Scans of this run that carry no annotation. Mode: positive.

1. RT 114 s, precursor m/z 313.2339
137.1042 267
143.1138 209
169.0829 179
183.0987 394
197.0545 376
199.0269 185
205.1310 217
208.0828 220
211.1741 179
244.0610 215
281.0473 200
294.2193 185
295.1918 179
313.2358 999

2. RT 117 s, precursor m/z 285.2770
86.1070 336
89.0607 528
138.0415 275
149.1431 358
179.0450 292
179.1222 301
191.1441 371
225.0210 275
231.1276 292
243.2279 301
251.1368 297
255.1030 275
265.0444 345
285.2757 999

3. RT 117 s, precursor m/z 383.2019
174.9877 270
181.1099 290
182.0877 286
183.0980 881
195.0646 243
207.0173 317
211.0968 302
223.0916 807
223.1275 294
225.1120 999
226.1138 243
269.0794 266
289.1704 259
381.1333 282

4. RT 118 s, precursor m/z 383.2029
178.0822 243
183.0606 226
183.0992 612
211.0903 352
223.0919 999
225.1116 674
240.1018 263
241.1009 267
251.1825 226
305.1529 472
341.1326 240
344.9361 246
346.2000 240
360.9878 229

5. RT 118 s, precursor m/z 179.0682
101.0973 323
118.0468 343
125.0955 273
137.0566 273
138.9938 457
139.0313 363
139.9635 293
139.9893 338
143.1066 263
147.0443 308
168.0623 333
171.0900 388
177.0766 368
179.0712 999

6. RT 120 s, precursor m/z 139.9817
107.9913 185
111.0810 325
113.0974 280
114.0911 182
116.9646 157
117.0360 162
118.0469 154
123.0782 162
125.0978 204
126.9672 207
127.0487 168
130.0578 204
134.9687 160
139.9827 999

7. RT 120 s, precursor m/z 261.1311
86.0978 60
131.0595 61
143.1064 118
180.0901 81
184.1458 60
189.0665 61
201.1049 71
202.1211 60
216.0642 78
226.1136 59
230.1397 64
243.0323 95
251.0833 64
261.1310 999

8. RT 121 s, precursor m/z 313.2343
99.1183 243
171.0288 260
178.1312 198
182.0878 208
183.1029 276
185.1696 195
199.0914 217
199.1335 195
207.0918 282
208.0885 208
214.1457 234
227.0240 227
271.1182 221
313.2331 999

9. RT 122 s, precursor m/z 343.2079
135.0818 120
147.1155 108
183.1002 999
184.1049 420
216.1197 137
217.0969 108
233.0478 107
236.1384 122
254.9506 117
304.1879 115
308.1290 108
327.2015 132
341.1841 112
341.2583 174

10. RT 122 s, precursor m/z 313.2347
75.0803 289
97.1038 279
127.0711 313
137.1353 333
155.0664 299
169.0638 372
178.0940 411
195.0984 299
257.1902 294
271.1411 284
278.2547 309
294.2125 333
311.2637 343
313.2368 999

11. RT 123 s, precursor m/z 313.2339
97.1018 197
151.0429 210
159.0652 236
170.1252 200
198.0688 210
203.0819 268
205.0865 226
216.1021 217
222.1169 204
255.1951 200
267.9945 226
284.0949 246
294.1511 197
313.2348 999

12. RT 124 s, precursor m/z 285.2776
95.0829 184
103.0758 184
105.0694 242
114.0889 210
125.0955 213
156.1898 192
171.0859 184
195.1863 265
215.0571 186
220.1037 189
244.0268 175
265.0767 181
267.1611 181
285.2735 999

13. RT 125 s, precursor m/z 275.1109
95.0480 271
106.9916 276
127.0777 289
156.0706 325
167.0766 276
173.0156 357
173.0997 262
200.9159 316
205.1223 316
215.0950 240
229.0799 235
233.1205 253
247.0891 240
275.1100 999

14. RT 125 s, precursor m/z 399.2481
127.0889 510
192.1376 447
193.9855 503
213.0676 440
239.0879 999
239.1291 517
259.0586 524
263.1189 580
284.9567 440
287.1422 447
299.1629 594
381.1600 503
383.1497 489
399.2524 811

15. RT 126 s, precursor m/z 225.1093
85.0257 108
109.0724 100
127.1136 93
143.1066 89
155.0738 145
165.0272 87
177.0184 99
182.9805 125
185.1235 104
207.1418 133
208.1376 99
209.1566 201
213.0762 88
225.1098 999

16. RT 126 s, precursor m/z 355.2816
114.0868 144
149.0192 141
180.1026 141
183.0651 135
183.0984 150
184.1051 141
195.0766 182
195.1003 155
212.0907 162
259.0105 135
314.7384 132
315.1371 155
337.6751 171
355.2797 999

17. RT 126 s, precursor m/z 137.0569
91.0555 666
94.0640 603
107.0883 567
114.0273 477
117.9582 324
126.0422 531
137.0567 999

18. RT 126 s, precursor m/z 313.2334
81.0692 191
100.0824 182
113.0719 211
133.1020 182
136.9947 211
145.0466 220
174.9902 180
179.1061 235
183.0985 211
184.1051 272
212.1660 182
231.1003 185
291.0123 220
313.2359 999

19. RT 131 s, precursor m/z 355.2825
181.0323 131
195.0637 137
196.0667 123
197.0793 168
200.0968 145
215.0980 118
223.0898 208
226.1109 120
235.0460 118
280.1415 125
285.1682 135
326.0110 147
353.2003 131
355.2780 999

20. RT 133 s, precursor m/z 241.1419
123.0847 601
158.0814 572
161.0471 679
165.1218 572
180.0698 689
183.1011 941
183.1516 611
187.0763 611
196.0846 621
207.1338 941
218.0441 650
222.0488 640
223.0946 999
225.1225 689

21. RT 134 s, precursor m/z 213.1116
97.0314 375
111.0412 375
129.0576 307
137.0623 428
167.0665 322
170.0605 344
170.0812 470
171.0627 386
181.0778 322
188.0755 391
195.0959 349
201.0937 333
202.0957 333
213.1090 999

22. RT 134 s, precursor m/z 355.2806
97.0999 128
101.0614 130
121.0661 139
144.0715 120
168.0237 133
181.0836 154
183.1024 290
193.1006 130
194.0855 137
199.0930 149
231.1519 187
286.0721 133
338.0810 126
355.2810 999

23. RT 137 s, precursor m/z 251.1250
113.0234 155
120.0818 160
123.0494 290
131.0823 178
139.0524 206
150.0257 158
159.0803 180
161.1354 160
174.0737 175
207.0345 155
207.1331 170
230.0982 170
240.0433 175
251.1239 999

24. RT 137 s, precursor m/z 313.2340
107.0883 242
110.0108 239
127.0755 242
149.0946 291
171.0678 246
184.0702 239
222.0607 306
224.1026 250
234.1234 265
262.0977 250
291.0791 250
295.1920 328
311.2216 231
313.2375 999

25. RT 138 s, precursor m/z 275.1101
95.0558 71
156.0757 67
167.0690 62
172.9922 64
175.1613 72
180.0894 62
189.0446 64
199.0802 71
221.1226 63
254.0975 64
255.0650 77
258.0486 63
259.1151 107
275.1103 999

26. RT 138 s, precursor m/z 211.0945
84.0916 723
87.0430 633
125.9894 712
130.0886 712
140.0294 693
144.0023 702
153.0896 762
158.0614 732
183.0575 633
187.0654 723
188.0837 613
192.1046 604
195.1245 752
211.0936 999

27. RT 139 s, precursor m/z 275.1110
136.0750 60
139.0548 60
143.1139 119
168.0804 58
183.0764 63
193.0758 52
215.0935 57
217.1021 139
218.0677 66
241.0825 60
244.1481 55
254.0247 54
259.1100 134
275.1100 999

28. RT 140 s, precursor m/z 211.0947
94.0371 460
95.0892 405
99.0473 478
109.1015 380
114.0274 558
130.0465 472
135.0819 539
151.0771 411
165.0931 405
169.1173 668
175.1114 380
177.0903 380
193.1216 435
211.0973 999

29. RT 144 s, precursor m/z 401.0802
139.0548 120
145.0228 132
187.0273 155
188.9900 117
189.0399 116
223.1318 140
241.1411 133
243.0620 137
251.0784 143
277.0950 435
321.1232 715
322.1213 236
399.3092 213
401.0775 999

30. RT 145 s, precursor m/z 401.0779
189.0417 167
207.0531 69
223.0905 133
223.1315 67
225.1126 70
233.0699 112
251.0819 77
277.0932 193
299.1580 76
319.1342 103
321.1252 554
322.1301 113
399.3066 146
401.0807 999

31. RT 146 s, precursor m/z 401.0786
168.0777 80
185.0779 94
189.0410 304
207.0542 148
223.0906 183
227.1087 88
233.0697 109
251.0828 109
277.0934 213
305.1490 71
319.1340 136
321.1221 639
399.3051 424
401.0787 999

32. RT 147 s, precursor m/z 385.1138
123.0780 80
131.0686 42
167.1065 44
207.1392 135
217.0953 45
221.1520 51
225.1061 70
229.1401 51
305.1565 999
306.1611 186
307.1267 49
307.1616 51
371.2286 51
383.2003 71

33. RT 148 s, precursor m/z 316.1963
87.0415 721
102.0912 637
139.0745 468
175.0958 852
194.0560 616
197.0849 400
205.0842 434
207.0630 413
209.0801 632
227.0929 586
263.1486 809
281.1037 999
297.1549 797
298.1620 493

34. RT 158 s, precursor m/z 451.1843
89.0585 166
133.0858 177
177.1114 123
213.0736 65
213.1108 71
228.1033 47
283.1735 63
347.1700 55
371.2282 999
372.2323 228
373.2336 54
391.1972 147
449.2335 73
451.1790 79

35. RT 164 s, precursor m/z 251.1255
95.0527 65
97.0336 51
111.0433 49
121.0989 47
127.0800 48
167.0664 50
175.0793 103
195.0781 48
203.0407 49
205.0797 51
216.1314 48
233.1237 49
235.1371 51
251.1260 999

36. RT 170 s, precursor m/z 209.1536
99.0426 519
119.0848 483
127.0723 306
129.0607 437
133.0995 290
135.0819 275
149.0977 249
149.1323 319
151.1103 336
167.1451 329
173.1309 239
191.1437 295
193.1205 247
209.1517 999

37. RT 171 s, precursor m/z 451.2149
181.0496 12
200.0463 11
225.1062 11
247.1129 11
265.1368 12
267.1568 18
319.1308 16
320.0762 11
391.0745 12
393.2085 105
394.2137 24
449.1953 15
449.2396 25
451.2153 999

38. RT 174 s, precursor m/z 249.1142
111.0806 81
131.0823 90
157.0851 215
159.0835 103
167.1058 92
170.0761 72
175.0975 80
205.0876 101
213.1111 266
221.1167 111
227.1059 155
231.1231 429
232.1020 75
249.1145 999

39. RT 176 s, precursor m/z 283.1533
100.0468 240
101.0623 163
109.0671 199
125.0578 177
127.0376 205
135.1189 271
139.1159 167
183.0961 433
205.1226 185
249.1447 210
265.1463 372
267.1658 220
267.1948 159
283.1510 999

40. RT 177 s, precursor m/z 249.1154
99.0796 51
113.0594 41
185.1177 57
189.0865 48
203.0716 53
204.0744 41
205.0911 82
213.1184 53
216.0746 48
227.1049 61
231.0514 41
231.0986 44
231.1238 44
249.1155 999

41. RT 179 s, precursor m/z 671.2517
181.0500 32
249.1144 50
307.1099 28
353.1562 43
356.0793 34
385.1878 32
411.1518 39
549.2005 35
551.3034 133
569.3145 41
570.3125 68
571.3193 33
591.3536 34
671.2527 999

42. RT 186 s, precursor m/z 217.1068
93.0679 152
111.0420 197
155.0740 274
158.0798 221
158.1239 199
161.0597 149
173.0805 567
174.0904 164
189.0904 184
198.1220 162
199.0977 250
199.1265 178
201.1112 456
217.1093 999

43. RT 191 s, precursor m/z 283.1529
99.0416 444
109.0673 353
125.0962 314
131.0869 320
139.0757 435
149.0970 290
167.1049 320
183.1001 374
205.1219 302
206.1288 350
211.0972 453
247.1290 344
265.1461 999
283.1518 915

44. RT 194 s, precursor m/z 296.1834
80.0528 542
89.0592 822
114.0897 488
124.0802 565
127.0711 515
133.0866 999
141.0924 610
155.1024 425
159.1169 393
161.1331 475
177.1112 917
215.1418 443
278.1768 475
296.1869 398

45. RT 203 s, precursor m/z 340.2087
89.0585 996
99.0438 304
102.0663 423
111.0747 280
131.0868 277
133.0848 999
134.0878 495
152.1081 418
155.0986 614
181.0503 355
183.1005 295
229.1252 349
323.1587 277
340.2099 292

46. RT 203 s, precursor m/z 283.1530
97.0666 172
99.0438 374
107.0460 151
149.0939 172
174.0478 153
181.1206 133
183.0998 234
193.1614 144
199.0929 153
207.1007 151
247.1312 172
261.0406 226
265.1436 207
283.1511 999

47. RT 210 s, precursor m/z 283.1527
109.0620 108
111.1124 114
123.1221 114
135.1164 139
137.0941 143
149.0920 125
161.0975 122
181.1188 131
183.1354 127
207.0926 110
209.1196 118
247.1703 135
265.1415 221
283.1516 999

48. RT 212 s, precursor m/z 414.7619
89.0590 999
102.0687 195
133.0859 874
144.0790 307
166.0919 276
177.1122 912
188.1021 439
199.1246 378
210.1174 383
221.1411 274
232.1301 325
377.2631 185
378.2634 181
406.2492 262

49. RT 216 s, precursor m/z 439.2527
89.0592 999
133.0852 683
144.0773 471
175.0921 215
177.1146 248
188.1039 492
210.1156 431
221.1370 228
232.1292 524
254.1430 329
255.1234 227
349.1508 228
437.2246 544
437.2519 385

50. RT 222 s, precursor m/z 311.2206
125.0942 714
127.0769 897
135.0798 464
143.1059 784
149.0928 480
149.1298 551
153.0913 528
175.1105 567
257.1872 650
275.2003 804
293.2138 999
309.1644 727
309.1997 573
311.2183 739

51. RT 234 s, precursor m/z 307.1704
99.0806 473
109.0651 443
131.0501 575
133.0664 541
135.0791 658
147.1151 901
151.0722 435
159.0803 439
205.1233 439
206.1544 454
273.1899 708
290.2138 704
291.1951 999
305.1671 484

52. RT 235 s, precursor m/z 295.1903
132.0683 511
133.1005 520
153.0882 506
167.1056 488
177.0886 511
181.0912 552
208.0961 593
209.1142 999
223.1244 515
241.1596 556
250.1800 620
277.1781 511
277.2162 529
279.1983 702

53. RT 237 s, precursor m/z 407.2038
109.0675 160
127.1117 230
133.1072 148
179.1059 168
181.0858 178
183.1489 176
204.9925 236
215.1243 172
251.1252 333
373.1996 165
387.1920 153
389.1892 142
405.1871 236
407.2028 999

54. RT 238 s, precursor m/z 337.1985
91.0556 58
101.0634 68
125.0983 70
137.0603 51
171.0965 54
183.1077 57
193.0869 57
293.2381 55
294.2092 50
319.1813 72
326.0937 52
335.1512 90
335.1797 151
337.1982 999

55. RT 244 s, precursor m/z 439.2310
101.0574 69
109.0675 58
141.0887 69
153.0939 49
237.1120 58
239.1243 68
265.1427 48
312.0253 46
351.1745 72
360.1800 51
419.2551 57
437.2498 146
437.2881 187
439.2300 999

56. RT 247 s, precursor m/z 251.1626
95.0480 127
113.0592 93
123.1177 91
135.1164 82
141.0569 86
141.0923 119
145.1065 111
159.1103 86
192.0935 86
219.1109 92
232.0987 85
233.1481 118
235.1694 129
251.1621 999

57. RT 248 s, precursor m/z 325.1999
109.0656 408
125.0960 334
131.0845 334
151.0762 368
153.0873 448
165.0894 341
183.1003 351
262.1911 328
287.1637 338
291.1948 414
307.1920 461
309.2016 421
323.1766 561
325.1952 999

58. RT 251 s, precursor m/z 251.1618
107.0883 53
109.1015 44
138.0556 42
143.1091 42
154.0975 44
167.0767 49
187.1116 42
191.0755 56
191.1030 94
203.0577 44
215.1402 54
233.1495 56
233.1783 54
251.1613 999

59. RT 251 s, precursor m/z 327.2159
99.0436 659
101.0585 425
107.0879 524
109.0656 471
123.0833 501
127.0778 436
155.1053 436
165.1244 539
195.1383 425
209.1225 440
227.1314 708
290.1801 463
291.1946 999
327.2140 865

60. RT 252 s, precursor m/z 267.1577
85.0697 112
101.0639 110
123.0820 115
128.0090 111
149.0964 131
169.0936 115
177.1318 195
189.0583 128
191.0986 150
231.1416 160
244.1161 112
249.1501 238
251.1657 115
267.1562 999

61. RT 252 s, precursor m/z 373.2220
99.0437 346
101.0634 397
125.0946 332
137.0616 349
143.1046 459
155.1036 387
161.0925 387
167.1078 308
293.1666 322
295.1857 366
337.1993 410
355.2574 342
371.1872 356
373.2173 999

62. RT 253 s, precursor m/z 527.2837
107.0842 103
161.1329 130
163.1135 93
166.0888 97
181.1233 104
211.1311 104
221.1566 84
267.1574 93
359.1884 87
493.3179 88
509.3575 93
525.2495 183
525.3231 147
527.2837 999

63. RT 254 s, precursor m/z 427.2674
107.0867 120
109.0659 122
117.0923 151
133.0876 155
143.1071 137
155.1080 227
161.1329 142
167.1045 134
183.1129 122
409.2648 134
425.2123 162
425.2457 177
425.3028 200
427.2651 999

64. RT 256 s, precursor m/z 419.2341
133.0858 230
139.0758 211
155.1094 243
157.0853 300
159.1217 219
171.1039 334
213.1088 413
227.1284 533
228.1322 420
231.1232 670
245.1388 572
401.2162 589
417.2292 288
419.2395 999

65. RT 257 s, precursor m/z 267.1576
93.0706 87
137.1330 115
141.0900 116
145.0994 101
147.1165 112
149.0967 92
155.1060 114
191.1057 118
191.1497 104
231.1342 82
249.1451 122
249.1854 109
256.1233 95
267.1569 999

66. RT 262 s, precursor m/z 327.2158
99.0813 245
125.0964 229
145.1021 223
155.1062 217
163.1130 253
165.0977 223
165.1242 241
169.1223 231
285.2759 303
291.1950 480
293.1799 201
309.2111 373
311.2237 225
327.2135 999

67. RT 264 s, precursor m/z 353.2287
91.0517 99
131.0890 78
135.1210 102
167.1089 90
195.1182 68
205.1251 70
209.1536 70
235.1317 82
333.2606 67
334.2599 81
335.2746 64
351.1702 74
351.2130 146
353.2305 999

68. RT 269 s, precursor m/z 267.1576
93.0712 160
121.1033 106
123.1163 106
154.1247 142
167.1435 110
174.0973 112
183.1071 108
191.1056 106
192.0771 112
209.1162 117
231.1380 117
233.1855 121
251.1992 139
267.1568 999

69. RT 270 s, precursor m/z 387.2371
107.0842 318
137.0944 315
171.1032 370
181.1233 522
224.1779 303
275.2026 335
282.2408 303
284.2630 401
291.1904 277
293.2119 583
367.2452 283
369.2602 468
385.2926 436
387.2331 999

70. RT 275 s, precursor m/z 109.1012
98.8829 75
109.1017 999

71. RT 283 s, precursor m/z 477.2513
89.0589 213
133.0872 332
183.1013 204
209.0637 226
213.0573 173
227.1266 187
271.1564 239
287.1998 220
309.1544 395
327.1601 707
415.2049 167
459.2655 168
475.2685 329
477.2516 999

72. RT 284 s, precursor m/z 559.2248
139.1135 34
189.0435 37
201.1258 52
233.0702 82
252.9801 42
266.9966 61
281.0157 44
353.1270 49
433.0839 58
461.2816 39
556.3252 34
557.2371 34
557.3009 39
559.2271 999

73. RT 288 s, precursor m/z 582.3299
133.0854 405
177.1120 281
283.1351 237
309.1508 394
327.1628 751
345.1714 204
403.1740 436
463.1909 227
523.2151 501
565.3063 999
566.3088 350
579.3513 254
580.1694 501
582.3304 664

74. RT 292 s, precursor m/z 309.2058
109.0661 405
135.1142 185
141.0918 212
191.1469 208
193.1220 370
209.1498 183
273.1857 298
275.1970 317
291.1639 204
291.1961 266
293.1427 195
293.2110 382
307.1866 162
309.2036 999

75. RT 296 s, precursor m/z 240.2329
97.1057 100
137.0920 92
147.0841 87
158.1038 110
167.1049 119
193.1227 85
216.0933 109
220.0979 91
221.1254 98
221.1524 165
223.1669 145
228.0941 87
230.1192 93
240.2292 999

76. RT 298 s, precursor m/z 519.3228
119.0870 105
125.0958 119
149.0970 85
159.0652 84
217.1191 94
223.1293 89
227.1284 93
233.1176 102
267.1589 113
273.1486 97
387.2369 85
501.3225 114
517.3129 268
519.3255 999

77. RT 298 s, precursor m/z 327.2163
127.1383 288
141.0896 301
155.1061 542
157.1189 250
170.0838 250
173.1261 250
193.1973 261
195.1392 393
239.1786 298
291.1958 464
308.1919 356
309.2032 362
325.2036 332
327.2122 999

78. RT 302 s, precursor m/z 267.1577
105.0725 157
122.0722 164
131.0914 179
161.0976 186
193.1237 252
194.1103 166
199.1138 170
209.1183 243
245.0434 168
249.1499 293
250.1505 182
251.2009 347
265.1934 166
267.1554 999

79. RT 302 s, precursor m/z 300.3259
95.0868 55
99.0801 100
113.0593 58
119.0859 88
173.1203 54
181.0778 67
183.0790 56
183.1015 88
221.1506 90
237.1384 57
253.2363 59
295.1373 61
298.3137 69
300.3256 999

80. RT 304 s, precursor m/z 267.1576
81.0746 123
97.0646 110
109.0621 105
113.0988 128
135.0870 105
167.1068 104
171.1146 128
193.1172 125
209.1174 164
210.0749 117
249.1510 127
251.1600 115
251.2014 129
267.1565 999

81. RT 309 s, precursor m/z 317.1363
99.0774 32
121.0992 36
123.1165 26
145.0659 29
155.1052 29
168.0109 27
171.1069 47
173.1151 34
243.2047 27
263.2317 28
279.1952 29
281.2098 27
309.1875 26
317.1369 999

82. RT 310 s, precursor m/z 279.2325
109.1024 365
113.0947 390
119.0852 346
133.1013 368
135.1155 434
149.0238 806
167.1436 368
175.1478 401
181.1528 339
243.2131 335
261.2230 725
263.2224 357
270.1634 306
279.2294 999

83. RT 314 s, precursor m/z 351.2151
121.1035 160
145.1068 120
147.1229 110
160.0473 118
180.1029 111
209.0477 134
283.1111 111
297.2178 118
299.1666 111
333.2068 190
335.1889 134
335.2588 170
349.1976 197
351.2129 999

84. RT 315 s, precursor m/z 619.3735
155.1044 518
171.1078 428
227.1267 980
239.1666 325
267.1559 381
271.1559 378
431.2597 584
539.3172 662
583.3448 425
584.3569 381
585.3892 325
601.3520 521
617.3678 671
619.3679 999

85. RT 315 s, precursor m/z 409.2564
83.0485 156
143.1059 153
167.1044 208
173.1414 183
191.1104 150
223.1310 221
227.1646 153
295.1479 159
310.3477 287
311.3522 182
375.2554 189
393.2578 215
407.2386 221
409.2567 999

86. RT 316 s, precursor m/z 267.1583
95.0868 122
105.0675 230
120.0903 185
121.1042 127
149.1348 150
154.1194 127
155.1085 125
161.0985 137
173.1417 131
207.1346 123
209.1251 125
243.1240 127
249.1437 281
267.1559 999

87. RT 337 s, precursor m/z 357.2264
97.0667 474
114.0933 269
123.0826 485
123.1192 428
127.1102 388
151.1082 417
179.1061 446
194.2018 266
277.2111 266
323.2612 309
337.2374 309
339.2507 309
355.2836 338
357.2265 999

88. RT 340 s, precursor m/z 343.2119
85.1047 401
97.1019 410
109.1011 745
119.0897 531
123.1164 526
137.0953 388
155.1073 370
157.0883 468
165.1270 571
227.1280 999
325.1990 861
325.2341 624
327.1919 606
327.2481 428

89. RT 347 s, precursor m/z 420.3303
114.0911 180
120.0630 201
121.0639 152
133.0903 259
135.0772 205
180.1000 156
205.1641 150
247.1704 156
255.1348 152
309.2083 158
383.2784 211
385.3361 152
405.2635 257
420.3306 999

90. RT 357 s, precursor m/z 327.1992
83.0520 131
91.0535 222
114.0954 107
135.1166 124
165.1653 124
173.1203 104
194.1630 124
209.0720 111
265.1819 162
308.2541 111
309.1903 110
321.2011 104
325.2327 117
327.1957 999

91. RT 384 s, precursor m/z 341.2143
85.1022 185
91.0556 195
133.1022 231
163.0746 312
215.1781 195
245.2241 178
277.2157 261
298.2751 225
307.2642 193
321.1809 238
321.2462 238
322.2454 193
323.2586 445
341.2137 999

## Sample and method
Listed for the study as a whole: Homo sapiens, environmental samples
Mass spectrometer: maXis
Preparation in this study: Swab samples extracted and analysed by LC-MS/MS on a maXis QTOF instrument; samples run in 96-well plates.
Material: house wall surface
Title: Amazon skin and environmental samples
